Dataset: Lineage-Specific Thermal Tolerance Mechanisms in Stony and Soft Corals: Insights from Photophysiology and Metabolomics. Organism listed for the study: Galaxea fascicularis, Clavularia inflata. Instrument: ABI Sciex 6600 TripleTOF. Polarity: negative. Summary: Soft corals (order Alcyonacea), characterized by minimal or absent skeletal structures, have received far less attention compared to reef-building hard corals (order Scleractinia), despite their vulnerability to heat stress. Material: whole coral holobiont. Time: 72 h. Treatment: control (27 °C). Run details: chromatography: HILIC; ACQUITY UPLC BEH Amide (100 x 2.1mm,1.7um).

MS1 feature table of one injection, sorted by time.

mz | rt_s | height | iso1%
270.110 | 144 | 2.0e6 | -
884.606 | 144 | 1.3e6 | 78
152.047 | 144 | 8.4e5 | -
873.620 | 144 | 8.2e5 | -
107.044 | 144 | 7.5e5 | -
439.354 | 145 | 1.0e7 | 27
780.522 | 145 | 2.9e6 | 40
969.522 | 145 | 2.0e6 | 60
469.294 | 145 | 1.7e6 | -
464.287 | 145 | 1.6e6 | -
1001.565 | 145 | 1.3e6 | -
182.047 | 145 | 1.0e6 | -
158.036 | 145 | 7.9e5 | -
431.167 | 145 | 1.2e7 | 22
808.585 | 145 | 3.0e6 | -
481.293 | 145 | 2.8e6 | 27
794.568 | 145 | 1.8e6 | 47
738.544 | 145 | 1.6e6 | -
246.008 | 145 | 1.5e6 | -
555.341 | 145 | 1.2e6 | -
674.477 | 145 | 1.1e6 | -
902.612 | 145 | 1.1e6 | -
724.528 | 145 | 9.2e5 | -
171.031 | 145 | 8.6e5 | -
175.051 | 145 | 7.6e5 | -
138.020 | 145 | 7.6e5 | -
542.270 | 145 | 7.6e5 | -
88.015 | 145 | 7.6e5 | -
106.041 | 146 | 1.1e7 | -
241.072 | 146 | 3.5e6 | 24
764.524 | 146 | 3.1e6 | 50
97.041 | 146 | 1.5e6 | -
641.413 | 146 | 1.4e6 | -
221.057 | 146 | 7.5e5 | -
160.052 | 146 | 6.8e5 | -
463.283 | 147 | 4.1e6 | -
667.410 | 147 | 1.5e6 | 54
787.513 | 147 | 1.3e6 | -
577.268 | 147 | 9.9e5 | -
85.001 | 147 | 9.6e5 | -
953.528 | 147 | 8.7e5 | -
555.331 | 147 | 8.5e5 | -
242.078 | 147 | 7.2e5 | -
275.006 | 147 | 6.9e5 | -
349.202 | 147 | 6.6e5 | -
79.030 | 147 | 1.2e7 | 6
929.527 | 147 | 5.9e6 | -
275.202 | 147 | 5.0e6 | 22
109.041 | 147 | 2.8e6 | -
491.223 | 147 | 2.4e6 | -
115.030 | 147 | 1.5e6 | -
637.287 | 147 | 1.4e6 | -
378.094 | 147 | 9.0e5 | -
937.586 | 147 | 7.8e5 | -
151.999 | 147 | 7.4e5 | -
211.098 | 147 | 6.8e5 | -
438.334 | 148 | 1.3e7 | 27
489.347 | 148 | 7.9e6 | 25
411.323 | 148 | 7.4e6 | 29
870.623 | 148 | 5.9e6 | 58
462.335 | 148 | 4.9e6 | -
796.587 | 148 | 4.8e6 | 40
86.008 | 148 | 3.4e6 | -
853.609 | 148 | 3.3e6 | -
315.197 | 148 | 2.0e6 | -
126.905 | 148 | 1.7e6 | -
725.512 | 148 | 1.7e6 | -
86.025 | 148 | 1.6e6 | -
991.570 | 148 | 1.4e6 | 57
145.052 | 148 | 1.1e6 | -
94.013 | 148 | 8.5e5 | -
121.041 | 148 | 7.6e5 | -
132.020 | 148 | 6.5e5 | -
766.539 | 149 | 1.0e7 | 50
931.542 | 149 | 1.0e7 | -
933.556 | 149 | 4.7e6 | 51
495.309 | 149 | 1.7e6 | -
449.231 | 149 | 1.6e6 | -
900.596 | 149 | 1.3e6 | -
183.993 | 149 | 8.8e5 | -
183.016 | 149 | 8.5e5 | -
539.251 | 149 | 6.8e5 | -
527.254 | 149 | 5.7e6 | 30
301.217 | 149 | 4.3e6 | 25
796.513 | 149 | 2.6e6 | 34
360.039 | 149 | 2.5e6 | -
587.505 | 149 | 1.1e6 | -
542.200 | 149 | 1.1e6 | -
200.057 | 149 | 1.0e6 | -
585.489 | 149 | 1.0e6 | -
125.036 | 149 | 9.0e5 | -
246.062 | 149 | 7.7e5 | -
72.009 | 149 | 7.3e5 | -
87.009 | 150 | 9.0e6 | -
141.017 | 150 | 4.3e6 | -
105.046 | 150 | 3.8e6 | -
559.473 | 150 | 1.8e6 | 46
193.087 | 150 | 1.2e6 | -
172.958 | 150 | 1.0e6 | -
134.047 | 150 | 1.0e6 | -
128.035 | 150 | 9.9e5 | -
289.181 | 150 | 6.6e5 | -
135.020 | 151 | 1.1e7 | -
82.041 | 151 | 4.7e6 | -
741.508 | 151 | 1.2e6 | -
782.534 | 151 | 1.1e7 | 47
255.233 | 151 | 4.0e6 | -
886.619 | 151 | 3.9e6 | 44
812.582 | 151 | 3.2e6 | 54
142.041 | 151 | 1.5e6 | -
277.217 | 151 | 1.3e6 | -
557.458 | 151 | 1.3e6 | -
186.008 | 151 | 1.3e6 | -
810.566 | 151 | 1.2e6 | -
547.474 | 151 | 1.2e6 | -
171.068 | 151 | 1.2e6 | -
872.603 | 151 | 1.2e6 | -
571.474 | 151 | 1.0e6 | -
796.550 | 151 | 1.0e6 | -
863.496 | 151 | 9.6e5 | -
163.051 | 151 | 8.9e5 | -
149.097 | 151 | 7.4e5 | -
99.009 | 152 | 5.6e6 | -
607.184 | 152 | 3.8e6 | 53
205.062 | 152 | 3.3e6 | -
480.310 | 152 | 2.4e6 | -
342.034 | 152 | 2.1e6 | -
418.020 | 152 | 1.8e6 | -
549.489 | 152 | 1.7e6 | 39
320.053 | 152 | 1.1e6 | -
139.051 | 152 | 1.0e6 | -
166.995 | 152 | 9.3e5 | -
855.584 | 152 | 8.8e5 | -
121.052 | 152 | 8.5e5 | -
173.047 | 152 | 7.2e5 | -
437.268 | 152 | 7.1e5 | -
365.197 | 152 | 7.1e5 | -
571.280 | 153 | 3.6e6 | 28
725.211 | 153 | 2.9e6 | 56
519.442 | 153 | 1.1e6 | -
80.002 | 153 | 1.0e6 | -
159.020 | 153 | 9.8e5 | -
254.055 | 153 | 9.6e5 | -
799.532 | 153 | 9.6e5 | -
281.089 | 153 | 8.1e5 | -
915.560 | 153 | 8.1e5 | -
402.043 | 153 | 7.2e5 | -
114.936 | 153 | 6.9e5 | -
627.285 | 153 | 8.8e6 | 38
184.010 | 153 | 7.3e6 | -
932.546 | 153 | 5.5e6 | -
283.264 | 153 | 3.3e6 | -
535.474 | 153 | 3.0e6 | 40
551.505 | 153 | 2.8e6 | 36
204.051 | 153 | 2.8e6 | -
129.056 | 153 | 2.6e6 | -
812.242 | 153 | 2.4e6 | 65
935.571 | 153 | 2.1e6 | 44
734.550 | 153 | 2.0e6 | 46
650.190 | 153 | 1.6e6 | 62
267.047 | 153 | 1.6e6 | -
533.458 | 153 | 1.6e6 | -
185.011 | 153 | 1.5e6 | -
655.334 | 153 | 1.4e6 | -
467.242 | 153 | 1.4e6 | -
865.510 | 153 | 1.3e6 | 52
565.520 | 153 | 1.3e6 | 40
563.505 | 153 | 1.1e6 | -
960.571 | 153 | 1.0e6 | -
85.008 | 153 | 9.2e5 | -
126.020 | 153 | 9.1e5 | -
229.005 | 153 | 9.0e5 | -
279.233 | 153 | 8.5e5 | -
884.604 | 153 | 8.5e5 | -
1013.547 | 153 | 8.3e5 | -
221.067 | 153 | 7.5e5 | -
673.345 | 154 | 4.0e6 | 37
399.141 | 154 | 3.4e6 | 16
521.458 | 154 | 3.4e6 | 45
930.530 | 154 | 3.0e6 | -
311.296 | 154 | 2.8e6 | -
286.042 | 154 | 2.2e6 | -
581.298 | 154 | 1.9e6 | -
780.520 | 154 | 1.8e6 | -
221.104 | 154 | 1.6e6 | -
297.280 | 154 | 1.1e6 | -
671.329 | 154 | 1.1e6 | -
281.078 | 154 | 9.8e5 | -
561.490 | 154 | 9.0e5 | -
677.477 | 154 | 6.9e5 | -
537.489 | 155 | 7.4e6 | 39
523.474 | 155 | 7.3e6 | 41
199.988 | 155 | 2.5e6 | -
206.046 | 155 | 2.5e6 | -
505.258 | 155 | 2.2e6 | -
257.114 | 155 | 1.9e6 | -
353.099 | 155 | 1.1e6 | -
839.496 | 155 | 9.2e5 | -
268.083 | 155 | 8.6e5 | -
531.168 | 155 | 8.1e5 | -
98.976 | 155 | 7.0e5 | -
483.274 | 155 | 8.3e6 | -
237.055 | 155 | 6.5e6 | -
171.103 | 155 | 5.2e6 | 14
242.071 | 155 | 3.9e6 | -
182.050 | 155 | 3.8e6 | -
225.055 | 155 | 2.8e6 | -
465.299 | 155 | 2.2e6 | 31
330.083 | 155 | 1.9e6 | -
312.073 | 155 | 1.5e6 | -
174.993 | 155 | 1.3e6 | -
505.427 | 155 | 1.1e6 | -
256.236 | 155 | 8.1e5 | -
240.054 | 155 | 7.0e5 | -
509.458 | 156 | 1.1e7 | 34
194.049 | 156 | 9.2e6 | 7
96.960 | 156 | 6.6e6 | -
507.442 | 156 | 3.8e6 | 33
128.072 | 156 | 2.2e6 | -
1009.590 | 156 | 1.3e6 | -
245.044 | 156 | 1.3e6 | -
155.083 | 156 | 1.1e6 | -
359.015 | 156 | 9.5e5 | -
1039.554 | 156 | 9.4e5 | -
141.031 | 156 | 9.2e5 | -
989.550 | 156 | 9.0e5 | -
269.249 | 156 | 8.8e5 | -
197.058 | 156 | 8.4e5 | -
95.952 | 156 | 8.4e5 | -
736.565 | 156 | 6.7e5 | -
535.305 | 157 | 9.4e6 | 28
495.442 | 157 | 6.2e6 | 37
479.411 | 157 | 1.4e6 | -
987.604 | 157 | 9.7e5 | -
476.315 | 157 | 8.2e5 | -
955.543 | 157 | 1.2e7 | 66
699.360 | 157 | 7.5e6 | 32
481.426 | 157 | 5.3e6 | 36
397.135 | 157 | 4.2e6 | 20
983.575 | 157 | 3.2e6 | 59
493.427 | 157 | 2.5e6 | 34
415.146 | 157 | 2.2e6 | -
467.411 | 157 | 1.3e6 | -
1045.564 | 157 | 1.2e6 | -
149.036 | 157 | 9.4e5 | -
230.026 | 158 | 8.8e6 | -
457.113 | 158 | 6.6e6 | 21
192.959 | 158 | 4.1e6 | -
507.320 | 158 | 4.0e6 | -
176.981 | 158 | 3.6e6 | -
1017.579 | 158 | 3.2e6 | 42
232.023 | 158 | 3.1e6 | -
1015.564 | 158 | 2.4e6 | 77
596.428 | 158 | 2.1e6 | -
1000.564 | 158 | 2.0e6 | -
218.026 | 158 | 1.8e6 | -
448.283 | 158 | 1.6e6 | -
252.099 | 158 | 1.5e6 | -
878.567 | 158 | 1.4e6 | -
681.350 | 158 | 1.2e6 | -
583.316 | 158 | 1.1e6 | -
364.078 | 158 | 1.1e6 | -
107.044 | 158 | 6.8e5 | -
174.042 | 158 | 6.5e5 | -
1019.549 | 159 | 1.1e7 | 67
1023.574 | 159 | 4.1e6 | 54
110.169 | 159 | 2.9e6 | 35
110.280 | 159 | 1.9e6 | -
194.956 | 159 | 1.5e6 | -
466.149 | 159 | 1.3e6 | -
161.995 | 159 | 8.7e5 | -
1005.534 | 159 | 6.2e6 | 68
103.015 | 159 | 6.0e6 | -
521.289 | 159 | 2.9e6 | -
687.338 | 159 | 1.9e6 | -
798.528 | 159 | 1.8e6 | -
733.321 | 159 | 1.7e6 | -
178.978 | 159 | 1.7e6 | -
828.576 | 159 | 1.5e6 | -
342.120 | 159 | 1.5e6 | -
96.970 | 159 | 1.1e6 | -
110.170 | 160 | 5.6e6 | 18
110.281 | 160 | 3.4e6 | -
107.502 | 160 | 2.4e6 | -
1051.486 | 160 | 2.3e6 | -
270.110 | 160 | 2.2e6 | -
579.284 | 160 | 1.1e6 | -
1015.503 | 160 | 9.4e5 | -
735.319 | 160 | 8.9e5 | -
294.910 | 160 | 7.0e5 | -
979.519 | 160 | 1.1e7 | 57
110.394 | 160 | 7.3e6 | -
110.505 | 160 | 4.6e6 | -
549.228 | 160 | 4.6e6 | 27
107.279 | 160 | 4.4e6 | -
367.115 | 160 | 4.2e6 | -
708.311 | 160 | 3.4e6 | -
575.226 | 160 | 3.2e6 | -
367.213 | 160 | 2.7e6 | -
496.158 | 160 | 2.1e6 | -
107.614 | 160 | 2.0e6 | -
110.616 | 160 | 1.8e6 | -
1053.490 | 160 | 1.5e6 | -
210.041 | 160 | 1.4e6 | -
152.047 | 160 | 1.3e6 | -
366.131 | 160 | 1.2e6 | -
635.220 | 160 | 1.1e6 | -
192.031 | 160 | 1.1e6 | -
226.037 | 160 | 1.0e6 | -
380.110 | 160 | 9.7e5 | -
492.163 | 160 | 9.2e5 | -
183.067 | 160 | 7.9e5 | -
123.902 | 160 | 6.8e5 | -
613.244 | 161 | 1.2e7 | 29
94.925 | 161 | 1.0e7 | -
649.207 | 161 | 3.1e6 | -
651.205 | 161 | 2.9e6 | -
665.185 | 161 | 2.5e6 | -
243.099 | 161 | 2.2e6 | -
489.126 | 161 | 2.2e6 | -
384.070 | 161 | 2.0e6 | -
243.992 | 161 | 1.8e6 | -
629.211 | 161 | 1.7e6 | -
137.892 | 161 | 1.3e6 | -
217.030 | 161 | 1.3e6 | -
353.099 | 161 | 1.2e6 | -
107.725 | 161 | 1.2e6 | -
263.031 | 161 | 1.1e6 | -
440.338 | 161 | 8.5e5 | -
107.503 | 162 | 7.7e6 | 19
222.018 | 162 | 7.7e6 | -
525.090 | 162 | 7.4e6 | 30
705.290 | 162 | 6.6e6 | 50
107.615 | 162 | 4.3e6 | -
709.302 | 162 | 3.5e6 | 46
107.727 | 162 | 2.6e6 | -
107.391 | 162 | 2.6e6 | -
176.035 | 162 | 1.6e6 | -
830.584 | 162 | 1.6e6 | -
577.269 | 162 | 1.6e6 | -
681.289 | 162 | 1.4e6 | -
185.046 | 162 | 1.3e6 | -
183.007 | 162 | 1.3e6 | -
107.836 | 162 | 1.1e6 | -
238.012 | 162 | 1.0e6 | -
213.006 | 162 | 1.0e6 | -
300.066 | 162 | 1.0e6 | -
221.057 | 162 | 8.4e5 | -
156.031 | 162 | 7.7e5 | -
355.114 | 162 | 7.7e5 | -
161.011 | 162 | 7.4e5 | -
202.036 | 162 | 7.0e5 | -
707.307 | 162 | 9.6e6 | -
297.013 | 162 | 5.0e6 | -
553.269 | 162 | 2.9e6 | -
71.463 | 162 | 2.8e6 | -
228.028 | 162 | 2.5e6 | -
1009.527 | 162 | 2.1e6 | -
299.010 | 162 | 1.6e6 | -
1011.526 | 162 | 1.4e6 | -
175.051 | 162 | 1.3e6 | -
71.574 | 162 | 1.2e6 | -
577.243 | 162 | 1.1e6 | -
529.086 | 162 | 1.1e6 | -
193.000 | 162 | 1.1e6 | -
160.040 | 162 | 1.0e6 | -
261.036 | 162 | 8.6e5 | -
138.020 | 162 | 7.7e5 | -
159.068 | 162 | 7.2e5 | -
400.145 | 162 | 6.8e5 | -
943.518 | 163 | 1.4e7 | 51
481.257 | 163 | 1.3e7 | 21
136.892 | 163 | 7.7e6 | -
951.578 | 163 | 6.5e6 | 43
941.504 | 163 | 4.5e6 | 50
215.033 | 163 | 2.5e6 | -
541.269 | 163 | 2.4e6 | -
108.902 | 163 | 2.3e6 | -
439.138 | 163 | 1.7e6 | -
953.506 | 163 | 1.6e6 | -
549.453 | 163 | 1.2e6 | -
551.468 | 163 | 1.1e6 | -
218.031 | 163 | 1.1e6 | -
515.301 | 163 | 1.0e6 | -
658.142 | 163 | 7.2e5 | -
242.079 | 163 | 6.7e5 | -
148.864 | 164 | 5.4e6 | -
497.325 | 164 | 4.6e6 | 39
124.991 | 164 | 4.4e6 | -
627.285 | 164 | 3.5e6 | -
206.023 | 164 | 2.1e6 | -
227.034 | 164 | 1.9e6 | -
759.337 | 164 | 9.8e5 | -
349.202 | 164 | 9.3e5 | -
150.861 | 164 | 9.0e5 | -
831.587 | 164 | 9.0e5 | -
202.829 | 164 | 7.9e5 | -
155.911 | 164 | 5.6e6 | -
96.922 | 164 | 3.8e6 | -
925.564 | 164 | 3.3e6 | 47
